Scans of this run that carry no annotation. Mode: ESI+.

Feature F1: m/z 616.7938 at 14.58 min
444.221 999
250.126 976
598.356 625
426.210 357
445.223 304
268.137 278
599.359 244
580.345 215
278.121 144
266.121 136
251.130 127
427.213 123
581.348 114
562.334 108
600.359 97
372.199 93
446.222 59
296.131 58
358.183 56
398.214 56
267.127 50
252.123 50
408.198 49
544.322 46
354.188 40
320.130 39
269.140 38
563.336 35
248.110 29
428.215 29
279.124 29
462.230 27
295.206 26
165.128 23
332.170 23
292.136 23

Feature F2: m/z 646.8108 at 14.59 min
250.126 999
610.354 898
592.344 641
611.356 367
598.355 297
444.220 292
593.348 291
278.120 233
574.334 228
386.214 222
266.122 208
368.204 197
474.229 190
251.129 164
456.219 136
445.221 130
384.199 122
612.360 115
398.214 106
268.136 105
372.198 103
426.209 101
267.127 100
414.209 98
396.197 97
416.224 96
475.234 91
575.337 90
387.218 76
189.127 75
628.363 74
296.131 73
410.211 73
369.205 66
580.345 66
594.345 65

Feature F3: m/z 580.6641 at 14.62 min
250.128 999
444.219 561
499.270 479
562.333 446
268.140 429

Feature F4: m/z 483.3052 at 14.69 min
483.308 999
387.214 928
313.272 285
388.216 260
389.215 56
421.314 46
275.128 43
325.207 36
370.204 36

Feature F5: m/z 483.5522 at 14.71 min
387.213 999
313.274 270
388.218 230
421.306 86
314.278 70
465.297 50
329.212 34
325.217 33
422.308 30
291.157 28
369.204 26
389.218 25
290.148 25

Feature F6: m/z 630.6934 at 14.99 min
612.371 999
458.235 939
250.126 927
613.372 432
440.225 399
459.238 368
268.137 307
594.359 202
266.121 187
441.227 165
251.128 144
412.230 142
422.212 140
386.214 139
614.372 128
576.347 120
595.364 108
372.197 96
334.145 94
278.121 84
267.124 77
460.236 75
322.147 74
296.131 69
320.132 66
488.283 63
368.206 60
559.345 58
615.373 54
376.190 49
191.103 47
269.137 47
596.365 47
476.249 47
309.221 45
292.138 45

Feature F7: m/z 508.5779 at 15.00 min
367.320 999
368.323 298
336.325 139
369.328 57
216.062 51
444.327 38
339.286 31

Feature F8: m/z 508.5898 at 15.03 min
367.320 999
368.323 294
336.326 126
216.061 59
198.053 44
369.325 40
293.286 36
447.290 34
337.329 23
326.306 23
173.020 21
441.300 21

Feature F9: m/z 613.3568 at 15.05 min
472.250 999
250.126 937
454.240 587
596.337 495
398.216 329
442.203 270
473.252 262
296.129 211
436.230 202
597.343 196
424.192 173
380.201 111
268.136 110
455.242 110
578.327 99
560.320 97
443.208 96
386.216 87
368.202 85
561.321 85
598.343 84
579.328 77
266.120 73
474.252 71
399.213 68
303.368 66
426.196 66
437.231 63
278.120 61
458.233 61
326.303 59
320.134 58
215.144 57
187.113 55
304.131 54

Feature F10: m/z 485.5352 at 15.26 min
463.341 999
423.323 515
464.343 317
465.347 298
445.330 293
424.324 176
467.311 165
446.333 133
291.149 126
275.125 117
389.226 113
423.255 111

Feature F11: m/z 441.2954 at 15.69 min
441.297 999
379.296 53

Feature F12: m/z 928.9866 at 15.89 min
910.581 999
911.585 639
582.341 282
892.570 210
568.325 167
912.586 134
814.487 125
893.577 107
201.164 105
815.490 97
486.244 96
570.340 90
786.487 85
586.334 78
612.349 77
894.575 77
592.319 73
649.469 73
187.147 71
439.283 70
690.394 70
744.456 70
583.341 67
332.156 64
270.099 63
331.190 61
490.244 61
552.335 61
588.367 61
311.837 59
534.320 59
571.334 58
641.721 57
796.482 57
468.234 56
913.588 55

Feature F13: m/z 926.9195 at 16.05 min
908.564 999
688.528 697
628.344 653
629.351 642
610.336 442
909.569 343
470.285 340
890.551 326
452.280 320
831.479 320
729.556 309
471.296 262
808.503 262
689.529 258
538.489 255
713.558 248
654.367 238
269.250 235
717.544 235
700.525 231
812.481 228
455.275 221
801.808 221
910.568 221
798.171 218
796.457 214
830.251 214
872.534 214
699.546 207
830.490 201
674.514 197
480.300 194
595.526 194
617.868 194
717.392 194
663.516 187

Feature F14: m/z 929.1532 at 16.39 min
910.582 999
911.585 677
570.342 350
892.574 236
912.592 225
568.324 206
552.331 200
586.337 140
571.343 139
814.486 132
893.571 109
660.529 95
534.317 80
832.497 80
787.495 73
612.351 72
833.502 72
913.589 71
246.096 68
688.530 67
815.488 67
587.339 66
437.266 64
796.482 64
535.319 64
730.561 59
630.365 58
822.569 58
551.320 56
786.490 56
762.454 55
325.178 53
797.476 50
315.195 49
816.500 49
337.178 47

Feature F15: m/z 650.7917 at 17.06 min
509.492 999
510.495 464
268.263 138
511.497 101
383.257 48
225.220 45
285.276 24
385.247 21
512.497 20

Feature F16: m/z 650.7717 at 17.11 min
509.492 999
510.496 341
511.500 115
268.262 63
269.268 31
283.265 28
383.256 25
285.278 21
384.260 21

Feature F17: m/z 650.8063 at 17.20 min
509.491 999
510.495 384
268.263 108
511.497 80
383.255 75
532.878 31
225.221 23
283.264 23
211.243 21

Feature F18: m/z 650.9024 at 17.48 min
509.492 999
510.495 376
268.263 101
511.499 64
383.255 52
269.257 26
225.222 21
211.242 20

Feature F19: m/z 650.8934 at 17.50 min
509.492 999
510.494 372
511.498 101
268.263 88
383.254 39
269.266 25
283.263 22
211.242 22
267.267 21

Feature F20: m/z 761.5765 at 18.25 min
588.532 999
570.521 555
589.536 330
571.524 320
602.510 212
620.523 158
413.261 124
552.509 123
621.523 102
650.507 101
436.342 100
660.531 97
711.545 93
636.533 92
553.511 86
391.284 83
713.556 78
283.239 75
590.538 70
603.553 68
566.485 67
688.522 64
604.530 63
651.514 63
221.189 62
700.520 57
247.871 56
590.514 56
761.574 56
584.502 53
300.268 52
318.278 50
602.551 50
714.553 50

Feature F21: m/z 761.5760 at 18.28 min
588.534 999
570.521 741
571.526 458
589.535 431
572.529 214
602.509 196
552.510 163
318.279 134
620.523 128
300.269 118
590.544 114
660.530 110
714.548 106
584.498 102
650.507 95
316.262 75
391.280 74
713.556 70
618.539 69
572.491 64
712.544 62
464.369 59
711.533 58
586.519 57
636.536 57
585.513 56
688.444 55
658.204 54
661.533 54
618.511 53
446.360 52
591.510 52
413.266 51

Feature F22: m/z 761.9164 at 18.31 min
588.533 999
570.522 702
589.537 457
571.526 261
552.513 153
711.539 101
553.517 95
620.519 92
621.526 88
602.547 87
602.523 77
318.278 76
572.535 74
618.545 67
660.536 62
221.188 60
650.512 52
566.492 52
590.539 50
600.533 47
712.542 47
300.269 46
713.560 46
585.526 45
651.517 44
284.241 44
661.529 43
729.549 43
283.245 42
301.272 42
586.513 42
338.342 40
622.518 36
701.551 36

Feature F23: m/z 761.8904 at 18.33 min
588.533 999
570.523 776
589.536 341
571.526 320
552.513 158
602.547 103
590.539 99
620.524 80
318.279 77
701.562 74
602.517 73
572.521 67
660.527 67
636.531 64
650.493 62
713.561 60
661.539 54
648.528 52
554.530 50
584.502 50
714.560 50
257.225 45
712.539 45
586.517 44
621.526 44
221.189 44
465.376 43
729.556 43
508.356 41
587.399 41
618.540 41
688.540 41
711.506 41
428.346 40
702.543 40
651.515 39

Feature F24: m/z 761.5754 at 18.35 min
570.523 999
588.532 998
589.535 512
571.524 431
620.522 209
660.531 178
590.538 167
552.512 131
572.529 129
589.497 120
711.547 116
688.523 115
318.280 114
586.525 104
622.517 98
713.555 97
761.572 96
602.513 84
603.509 80
300.265 79
221.188 78
693.527 77
338.336 74
553.515 72
751.367 70
648.529 68
686.544 68
319.279 67
661.537 66
283.242 59
587.519 57
360.324 55
602.555 52
650.512 52
714.562 52
528.991 51

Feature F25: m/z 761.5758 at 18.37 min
588.532 999
570.522 646
589.538 349
571.525 329
588.493 207
552.510 137
318.280 129
622.517 112
713.556 102
391.289 100
553.514 98
661.535 93
650.509 92
590.543 88
586.520 87
660.532 79
283.244 73
338.341 72
590.494 71
568.509 68
602.548 68
587.527 65
571.486 64
724.319 62
572.530 61
714.557 59
688.707 58
761.586 58
620.521 57
414.270 54
711.541 54
587.503 53
602.510 52
621.523 52
623.521 52
205.196 51

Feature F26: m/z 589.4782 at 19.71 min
589.477 999
302.284 154
573.529 107
587.458 97
576.464 79
285.256 75
575.460 66
337.320 58
377.319 49

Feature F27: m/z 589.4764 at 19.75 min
589.479 999
573.534 149
302.285 106
271.278 86
285.259 86
587.461 75
535.462 61
320.296 60

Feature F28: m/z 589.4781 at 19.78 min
589.479 999
587.461 133
302.284 111
270.277 82
285.258 78
320.291 46
573.540 41
303.271 40
207.213 34
550.488 34

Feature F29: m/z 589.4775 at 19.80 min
589.478 999
587.462 139
285.257 102
270.276 69
302.280 54
377.323 50
303.286 50
525.489 50
320.298 47
207.210 46
378.324 46
366.335 44
583.515 44
573.533 43
554.527 41

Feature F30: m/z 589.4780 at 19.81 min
589.479 999
587.461 172
302.285 102
285.258 64
303.266 63
270.278 59
303.287 57
322.309 47
320.291 42
572.538 40

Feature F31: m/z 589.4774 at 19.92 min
589.478 999
587.464 114
587.534 61

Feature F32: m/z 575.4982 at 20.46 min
575.499 999
529.423 102
339.334 63
573.477 45
573.518 42
537.934 41
322.311 36
507.434 32
304.296 31
308.292 30

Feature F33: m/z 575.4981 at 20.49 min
575.499 999
529.421 111
573.483 100
552.499 52
304.298 42
530.428 42
490.435 41
573.516 41

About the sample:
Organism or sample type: Sorangium cellulosum
Acquired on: maXis 4G
Run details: strain: So ceGT47; extract: culture extract; method: SPL-MS2; medium: P medium
Project: Sorangium cellulosum So ce38 and So ceGT47, various media, auto-MS2 and SPL-MS2
